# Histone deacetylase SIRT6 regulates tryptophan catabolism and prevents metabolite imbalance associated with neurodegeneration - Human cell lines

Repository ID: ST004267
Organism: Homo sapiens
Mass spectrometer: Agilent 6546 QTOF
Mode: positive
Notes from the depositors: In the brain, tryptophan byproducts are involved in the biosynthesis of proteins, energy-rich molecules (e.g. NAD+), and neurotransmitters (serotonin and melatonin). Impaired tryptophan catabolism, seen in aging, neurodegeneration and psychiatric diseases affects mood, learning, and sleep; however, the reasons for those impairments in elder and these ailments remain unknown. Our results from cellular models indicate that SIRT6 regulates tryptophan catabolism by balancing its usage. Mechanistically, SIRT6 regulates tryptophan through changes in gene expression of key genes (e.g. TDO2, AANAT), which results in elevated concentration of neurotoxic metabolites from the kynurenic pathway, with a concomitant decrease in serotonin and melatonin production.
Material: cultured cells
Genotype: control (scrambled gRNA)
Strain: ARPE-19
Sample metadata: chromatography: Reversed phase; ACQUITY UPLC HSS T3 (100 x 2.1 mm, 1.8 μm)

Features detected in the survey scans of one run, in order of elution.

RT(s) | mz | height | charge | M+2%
834 | 289.153 | 8.9e4 | 1 | -
834 | 857.512 | 1.9e4 | - | -
835 | 336.310 | 1.5e5 | 1 | 3
835 | 267.171 | 1.0e5 | 1 | -
835 | 357.260 | 1.0e5 | 1 | -
835 | 308.279 | 8.4e4 | 1 | -
835 | 269.208 | 6.6e4 | 1 | -
835 | 352.305 | 4.8e4 | 1 | -
835 | 380.336 | 4.5e4 | 1 | -
835 | 257.147 | 4.2e4 | - | -
835 | 291.252 | 3.1e4 | 1 | -
835 | 79.989 | 3.0e4 | - | -
835 | 329.208 | 1.9e4 | - | -
837 | 325.143 | 6.3e4 | - | -
837 | 370.200 | 6.1e4 | - | -
838 | 760.510 | 4.5e4 | - | -
838 | 228.232 | 3.6e4 | - | -
840 | 342.299 | 2.1e4 | - | -
843 | 374.253 | 2.9e4 | - | -
843 | 351.177 | 2.2e4 | - | -
844 | 243.135 | 1.6e5 | 1 | -
844 | 266.211 | 1.3e5 | 1 | -
844 | 221.153 | 2.5e4 | - | -
844 | 238.180 | 2.4e4 | - | -
845 | 400.393 | 2.5e4 | - | -
845 | 322.271 | 2.0e4 | - | -
847 | 156.042 | 9.6e4 | - | -
847 | 195.174 | 4.2e4 | - | -
848 | 235.169 | 1.5e5 | - | -
848 | 352.229 | 2.0e4 | 1 | -
849 | 791.561 | 9.5e4 | - | -
849 | 249.184 | 4.5e4 | - | -
849 | 204.138 | 2.3e4 | - | -
850 | 336.310 | 7.7e4 | 1 | -
850 | 436.394 | 5.1e4 | - | -
850 | 522.354 | 3.4e4 | 1 | -
852 | 338.266 | 4.5e4 | - | -
852 | 316.284 | 2.4e4 | - | -
852 | 848.514 | 2.3e4 | 1 | -
852 | 853.473 | 2.1e4 | 1 | -
852 | 455.344 | 2.0e4 | - | -
853 | 59.060 | 5.6e4 | - | -
853 | 209.153 | 2.7e4 | - | -
854 | 804.482 | 3.5e4 | 1 | -
854 | 809.443 | 2.5e4 | 1 | -
854 | 803.466 | 1.9e4 | - | -
855 | 402.408 | 2.4e4 | - | -
855 | 484.383 | 1.9e4 | - | -
857 | 322.237 | 1.0e5 | 1 | -
857 | 760.461 | 4.7e4 | 1 | -
857 | 765.417 | 2.4e4 | 1 | -
858 | 176.139 | 2.7e4 | - | -
859 | 351.261 | 3.9e4 | - | -
859 | 716.435 | 3.6e4 | 1 | -
859 | 445.312 | 2.6e4 | 1 | -
859 | 721.391 | 2.4e4 | 1 | -
859 | 440.357 | 2.2e4 | - | -
859 | 831.493 | 1.9e4 | - | -
860 | 401.286 | 4.2e4 | 1 | -
860 | 396.331 | 2.0e4 | - | -
862 | 365.135 | 3.6e4 | - | -
862 | 677.364 | 2.2e4 | 1 | -
863 | 269.208 | 1.5e5 | 1 | -
863 | 292.284 | 5.6e4 | 1 | -
863 | 444.307 | 3.6e4 | - | -
863 | 672.409 | 3.0e4 | 1 | -
863 | 247.226 | 2.7e4 | - | -
863 | 421.232 | 2.4e4 | - | -
863 | 399.249 | 2.2e4 | - | -
863 | 264.253 | 1.8e4 | - | -
864 | 277.179 | 5.3e4 | - | -
864 | 788.540 | 2.5e4 | - | -
864 | 388.211 | 2.1e4 | - | -
865 | 628.383 | 2.3e4 | - | -
865 | 633.338 | 1.7e4 | 1 | -
867 | 361.234 | 5.9e4 | 1 | -
867 | 384.310 | 5.7e4 | 1 | -
867 | 405.260 | 2.2e4 | - | -
868 | 317.208 | 3.2e4 | 1 | -
869 | 358.200 | 2.7e4 | - | -
873 | 213.148 | 1.6e5 | - | -
873 | 297.146 | 9.0e4 | - | -
877 | 162.907 | 3.6e4 | - | -
877 | 177.134 | 2.3e4 | - | -
877 | 195.174 | 1.8e4 | - | -
878 | 411.093 | 7.0e4 | 1 | -
878 | 389.111 | 2.4e4 | - | -
879 | 383.203 | 9.3e4 | - | -
879 | 406.279 | 6.0e4 | 1 | -
881 | 283.224 | 3.0e4 | - | -
881 | 330.072 | 2.9e4 | - | -
882 | 829.482 | 7.3e4 | 1 | -
882 | 327.250 | 4.0e4 | - | -
882 | 185.114 | 3.9e4 | - | -
882 | 792.564 | 3.1e4 | - | -
882 | 840.572 | 2.2e4 | - | -
883 | 324.216 | 1.6e5 | 1 | -
883 | 812.539 | 1.0e5 | 1 | 15
883 | 725.507 | 6.1e4 | - | -
883 | 703.573 | 5.6e4 | 1 | -
883 | 103.955 | 4.7e4 | - | -
883 | 720.551 | 4.6e4 | 1 | 15
883 | 314.304 | 4.3e4 | 1 | -
883 | 291.229 | 4.2e4 | - | -
883 | 784.510 | 4.0e4 | 1 | -
883 | 760.583 | 3.4e4 | 1 | -
883 | 718.536 | 3.2e4 | 1 | -
883 | 782.492 | 2.6e4 | 1 | -
883 | 816.645 | 2.4e4 | 1 | -
883 | 105.954 | 2.4e4 | - | -
883 | 808.504 | 2.3e4 | - | -
883 | 748.582 | 2.2e4 | - | -
883 | 761.513 | 2.2e4 | - | -
883 | 744.552 | 2.2e4 | 1 | -
883 | 855.497 | 2.1e4 | 1 | -
883 | 806.492 | 2.0e4 | - | -
883 | 786.598 | 2.0e4 | - | -
883 | 143.959 | 1.9e4 | - | -
883 | 269.247 | 1.8e4 | - | -
883 | 766.535 | 1.8e4 | - | -
884 | 786.525 | 3.1e4 | 1 | -
884 | 317.114 | 3.1e4 | - | -
884 | 851.463 | 2.3e4 | 1 | -
884 | 205.085 | 2.0e4 | - | -
887 | 305.171 | 1.8e4 | - | -
888 | 453.306 | 4.0e4 | - | -
888 | 368.424 | 3.3e4 | 1 | -
888 | 384.310 | 3.1e4 | - | -
888 | 361.234 | 2.7e4 | - | -
888 | 542.425 | 1.7e4 | - | -
889 | 90.976 | 1.4e5 | - | -
889 | 834.521 | 3.3e4 | 1 | -
891 | 498.399 | 2.3e4 | 1 | -
892 | 252.232 | 1.5e5 | 1 | -
893 | 459.328 | 2.5e4 | - | -
893 | 454.373 | 2.4e4 | 1 | -
893 | 321.166 | 2.0e4 | - | -
893 | 60.050 | 1.8e4 | - | -
896 | 415.302 | 3.5e4 | 1 | -
898 | 907.348 | 4.3e4 | 1 | 22
899 | 930.423 | 3.4e4 | 1 | 26
902 | 80.948 | 4.6e4 | - | -
902 | 375.321 | 2.5e4 | - | -
903 | 726.511 | 2.7e4 | - | -
904 | 283.224 | 5.0e4 | - | -
904 | 414.182 | 2.7e4 | - | -
904 | 306.300 | 1.7e4 | - | -
906 | 378.263 | 1.2e5 | 1 | -
906 | 700.555 | 2.0e4 | 1 | -
908 | 355.187 | 5.6e4 | 1 | -
908 | 410.346 | 1.8e4 | - | -
909 | 371.276 | 3.1e4 | 1 | -
909 | 402.285 | 2.2e4 | - | -
912 | 375.321 | 3.1e4 | - | -
912 | 352.245 | 3.1e4 | - | -
912 | 368.219 | 2.0e4 | - | -
917 | 952.575 | 2.3e4 | 1 | -
918 | 441.187 | 1.4e5 | 1 | -
918 | 403.232 | 8.4e4 | - | -
918 | 913.505 | 2.9e4 | 1 | 24
918 | 747.490 | 2.7e4 | - | -
919 | 908.549 | 4.0e4 | 1 | 30
921 | 864.523 | 4.6e4 | 1 | 18
921 | 869.478 | 3.1e4 | 1 | -
922 | 820.497 | 4.0e4 | 1 | 17
922 | 737.500 | 2.3e4 | 1 | -
923 | 732.545 | 3.7e4 | 1 | -
923 | 825.452 | 3.4e4 | 1 | -
923 | 656.529 | 3.1e4 | 1 | -
924 | 313.213 | 1.7e4 | - | -
926 | 688.519 | 1.0e5 | 1 | 10
926 | 693.474 | 6.0e4 | 1 | 11
926 | 781.427 | 3.2e4 | 1 | -
926 | 776.471 | 2.9e4 | 1 | -
926 | 716.550 | 1.8e4 | - | -
926 | 709.448 | 1.8e4 | 1 | -
927 | 200.200 | 2.9e4 | - | -
927 | 737.400 | 2.6e4 | 1 | -
927 | 732.445 | 2.4e4 | 1 | -
927 | 931.734 | 2.1e4 | - | -
928 | 665.422 | 2.7e4 | 1 | 21
928 | 693.374 | 1.7e4 | 1 | -
929 | 649.448 | 1.1e5 | 1 | -
929 | 173.078 | 4.0e4 | - | -
929 | 672.524 | 3.1e4 | 1 | -
929 | 337.142 | 2.3e4 | - | -
932 | 605.422 | 1.7e5 | 1 | 8
932 | 628.498 | 5.8e4 | 1 | -
932 | 621.396 | 4.7e4 | 1 | 13
933 | 354.276 | 2.7e4 | - | -
933 | 776.571 | 2.3e4 | - | -
933 | 363.250 | 2.2e4 | - | -
934 | 584.472 | 8.7e4 | 1 | 9
934 | 577.370 | 5.8e4 | 1 | 14
936 | 732.545 | 4.1e4 | - | -
936 | 737.501 | 2.7e4 | - | -
936 | 857.662 | 1.8e4 | - | -
937 | 540.446 | 1.4e5 | 1 | 7
937 | 533.344 | 6.0e4 | 1 | 13
937 | 320.315 | 3.5e4 | 1 | -
937 | 151.096 | 2.0e4 | - | -
938 | 612.503 | 4.6e4 | 1 | 13
938 | 309.203 | 2.0e4 | - | -
939 | 489.317 | 6.6e4 | 1 | 13
941 | 445.291 | 5.2e4 | 1 | 12
941 | 363.310 | 4.8e4 | 1 | -
942 | 401.265 | 4.9e4 | 1 | 13
944 | 508.187 | 3.5e4 | - | -
944 | 501.085 | 2.7e4 | - | -
946 | 485.111 | 6.7e4 | 1 | -
948 | 656.224 | 1.0e5 | 1 | 47
948 | 633.148 | 9.1e4 | 1 | 46
948 | 649.122 | 6.0e4 | 1 | 54
948 | 217.104 | 4.3e4 | - | -
948 | 628.193 | 4.2e4 | 1 | 42
948 | 429.260 | 2.5e4 | - | -
948 | 452.335 | 1.9e4 | - | -
953 | 336.310 | 1.6e5 | 1 | -
953 | 320.315 | 6.6e4 | 1 | -
953 | 357.239 | 5.1e4 | 1 | -
953 | 292.284 | 3.8e4 | - | -
953 | 319.283 | 3.3e4 | - | -
953 | 275.257 | 2.4e4 | - | -
953 | 313.213 | 2.0e4 | - | -
954 | 568.477 | 5.6e4 | 1 | -
954 | 457.313 | 2.7e4 | 1 | -
954 | 413.286 | 2.2e4 | 1 | -
954 | 393.308 | 2.1e4 | 1 | -
954 | 573.432 | 2.0e4 | 1 | -
954 | 415.041 | 1.8e4 | - | -
956 | 501.338 | 1.8e4 | - | -
958 | 682.361 | 3.1e4 | - | -
958 | 659.286 | 2.1e4 | - | -
959 | 450.320 | 2.1e4 | 1 | -
959 | 427.244 | 2.0e4 | - | -
961 | 790.586 | 2.1e4 | 1 | -
963 | 746.561 | 5.3e4 | 1 | -
963 | 751.516 | 2.9e4 | 1 | -
964 | 685.434 | 6.8e4 | 1 | -
964 | 687.566 | 2.5e4 | 1 | -
964 | 452.336 | 1.8e4 | - | -
966 | 702.534 | 1.4e5 | 1 | 15
966 | 707.490 | 7.2e4 | - | -
966 | 723.464 | 3.1e4 | - | -
966 | 680.478 | 1.8e4 | 1 | -
968 | 663.463 | 1.3e5 | 1 | -
971 | 524.451 | 6.4e4 | 1 | -
971 | 529.406 | 2.6e4 | 1 | -
971 | 544.419 | 1.8e4 | 1 | -
972 | 484.399 | 1.3e5 | 1 | 7
972 | 456.367 | 1.2e5 | 1 | 7
972 | 505.348 | 1.1e5 | 1 | 8
972 | 500.393 | 7.3e4 | 1 | 7
972 | 549.374 | 2.2e4 | 1 | -
972 | 477.296 | 2.0e4 | 1 | -
973 | 396.346 | 1.1e5 | 1 | -
973 | 368.315 | 9.6e4 | 1 | -
973 | 433.270 | 7.9e4 | 1 | -
973 | 389.244 | 4.3e4 | 1 | -
973 | 599.490 | 3.5e4 | 1 | -
973 | 577.417 | 2.4e4 | - | -
973 | 351.288 | 2.0e4 | - | -
975 | 548.362 | 3.3e4 | - | -
977 | 511.438 | 1.0e5 | - | -
977 | 679.437 | 5.1e4 | 1 | 16
977 | 489.365 | 4.7e4 | - | -
977 | 686.539 | 3.1e4 | - | -
978 | 311.255 | 1.2e5 | 1 | -
978 | 377.325 | 6.1e4 | 1 | -
978 | 371.255 | 5.9e4 | - | -
978 | 334.331 | 4.2e4 | 1 | -
978 | 333.299 | 3.1e4 | 1 | -
978 | 151.096 | 2.3e4 | - | -
978 | 416.284 | 2.1e4 | - | -
980 | 620.441 | 8.2e4 | 1 | -
980 | 635.411 | 7.1e4 | 1 | 14
980 | 642.513 | 5.5e4 | 1 | 13
982 | 598.487 | 9.2e4 | - | -
982 | 591.385 | 9.1e4 | 1 | 13
983 | 554.461 | 1.6e5 | 1 | 8
983 | 547.359 | 1.1e5 | - | -
983 | 528.436 | 5.1e4 | - | -
985 | 503.333 | 1.2e5 | 1 | 11
986 | 459.307 | 9.4e4 | 1 | 10
986 | 415.281 | 8.6e4 | - | -
986 | 445.339 | 7.3e4 | 1 | -
986 | 512.439 | 2.3e4 | - | -
986 | 450.414 | 2.2e4 | 1 | -
987 | 480.424 | 5.8e4 | 1 | -
987 | 485.380 | 4.2e4 | 1 | -
987 | 406.388 | 2.0e4 | 1 | -
988 | 508.456 | 2.2e4 | 1 | -
990 | 64.021 | 3.6e4 | - | -
990 | 913.742 | 2.1e4 | 1 | -
991 | 915.760 | 1.4e5 | 1 | 21
991 | 889.744 | 9.2e4 | 1 | 20
991 | 841.687 | 6.5e4 | 1 | 30
991 | 730.243 | 4.5e4 | 1 | 49
991 | 425.286 | 4.3e4 | - | -
991 | 417.296 | 4.0e4 | - | -
991 | 461.322 | 3.5e4 | 1 | -
991 | 707.167 | 3.0e4 | 1 | 48
991 | 448.362 | 2.1e4 | - | -
991 | 885.710 | 2.0e4 | 1 | -
991 | 723.141 | 1.9e4 | 1 | 55
991 | 702.212 | 1.8e4 | - | -
991 | 883.691 | 1.8e4 | - | -
992 | 941.775 | 5.9e4 | 1 | 23
992 | 867.702 | 4.1e4 | - | -
992 | 911.727 | 3.2e4 | 1 | -
992 | 909.712 | 2.7e4 | - | -
992 | 869.715 | 2.1e4 | - | -
993 | 373.270 | 2.7e4 | - | -
996 | 868.706 | 2.5e4 | - | -
996 | 937.743 | 2.0e4 | - | -
997 | 548.466 | 1.9e4 | 1 | -
1000 | 391.283 | 6.8e4 | 1 | -
1000 | 129.987 | 6.6e4 | - | -
1000 | 464.372 | 4.5e4 | 1 | 16
1000 | 429.239 | 3.5e4 | 1 | -
1000 | 803.541 | 2.8e4 | 1 | -
1005 | 910.716 | 1.8e4 | - | -
1006 | 270.278 | 4.8e4 | - | -
1006 | 441.354 | 2.6e4 | - | -
1007 | 464.429 | 2.3e4 | 1 | -
1010 | 393.297 | 1.1e5 | 1 | -
1010 | 416.372 | 6.2e4 | 1 | -
1010 | 760.577 | 2.0e4 | 1 | -
1012 | 716.550 | 5.5e4 | 1 | 13
1015 | 672.524 | 9.2e4 | 1 | 10
1015 | 677.479 | 5.5e4 | 1 | -
1015 | 582.206 | 4.5e4 | 1 | 36
1015 | 559.130 | 4.2e4 | 1 | -
1015 | 693.453 | 2.4e4 | 1 | -
1015 | 265.962 | 2.1e4 | - | -
1017 | 628.498 | 1.4e5 | 1 | 9
1017 | 633.453 | 8.4e4 | 1 | 10
1017 | 649.427 | 3.3e4 | 1 | 18
1018 | 589.427 | 1.3e5 | 1 | 8
1018 | 605.401 | 4.5e4 | 1 | 13
1021 | 561.375 | 5.0e4 | 1 | 13
1022 | 517.349 | 5.6e4 | 1 | 14
1022 | 325.270 | 5.6e4 | 1 | -
1022 | 429.296 | 4.5e4 | 1 | 15
1022 | 473.323 | 4.5e4 | 1 | 12
1022 | 464.430 | 3.2e4 | 1 | -
1022 | 385.270 | 2.6e4 | 1 | -
1022 | 391.341 | 2.0e4 | - | -
1022 | 365.344 | 2.0e4 | - | -
1026 | 736.541 | 9.0e4 | 1 | 15
1026 | 103.131 | 3.0e4 | - | -
1026 | 763.515 | 2.1e4 | 1 | -
1028 | 700.555 | 4.5e4 | 1 | 14
1028 | 101.078 | 1.7e4 | - | -
1030 | 420.404 | 6.0e4 | 1 | -
1031 | 656.529 | 1.1e5 | 1 | 12
1032 | 186.221 | 4.3e4 | - | -
1033 | 130.159 | 1.2e5 | 1 | -
1033 | 171.185 | 8.8e4 | 1 | -
1033 | 516.424 | 3.8e4 | 1 | -
1035 | 890.777 | 1.3e5 | 1 | -
1035 | 554.461 | 9.2e4 | 1 | -
1035 | 892.791 | 8.5e4 | 1 | 19
1035 | 934.803 | 8.1e4 | 1 | -
1035 | 932.788 | 7.1e4 | 1 | -
1035 | 598.487 | 6.1e4 | 1 | -
1035 | 306.169 | 5.5e4 | 1 | -
1035 | 511.438 | 5.2e4 | - | -
1035 | 908.787 | 5.1e4 | 1 | -
1035 | 960.819 | 4.9e4 | 1 | -
1035 | 906.772 | 4.5e4 | 1 | -
1035 | 237.053 | 4.4e4 | - | -
1035 | 642.513 | 3.5e4 | 1 | -
1035 | 930.773 | 3.4e4 | 1 | -
1035 | 918.807 | 3.3e4 | 1 | 36
1035 | 780.669 | 2.7e4 | 1 | -
1035 | 838.746 | 2.7e4 | 1 | -
1035 | 227.024 | 2.5e4 | - | -
1035 | 877.759 | 2.4e4 | 1 | 36
1035 | 794.683 | 2.4e4 | 1 | -
1035 | 916.791 | 2.4e4 | 1 | -
1035 | 584.560 | 2.1e4 | 1 | -
1035 | 686.539 | 2.1e4 | 1 | -
1035 | 850.745 | 2.0e4 | 1 | 42
1036 | 912.820 | 1.6e5 | 1 | 22
1036 | 710.642 | 1.1e5 | 1 | 24
1036 | 964.851 | 1.1e5 | 1 | 28
1036 | 59.060 | 9.9e4 | - | -
1036 | 348.346 | 7.0e4 | 1 | -
1036 | 240.180 | 5.8e4 | 1 | -
1036 | 936.817 | 5.6e4 | 1 | -
1036 | 910.802 | 4.4e4 | 1 | -
1036 | 544.455 | 4.4e4 | 1 | -
1036 | 489.356 | 4.4e4 | 1 | -
1036 | 127.099 | 3.8e4 | - | -
1036 | 766.689 | 3.8e4 | 1 | 26
1036 | 113.071 | 3.5e4 | - | -
1036 | 904.759 | 3.5e4 | 1 | -
1036 | 91.123 | 3.5e4 | - | -
1036 | 958.803 | 3.5e4 | 1 | -
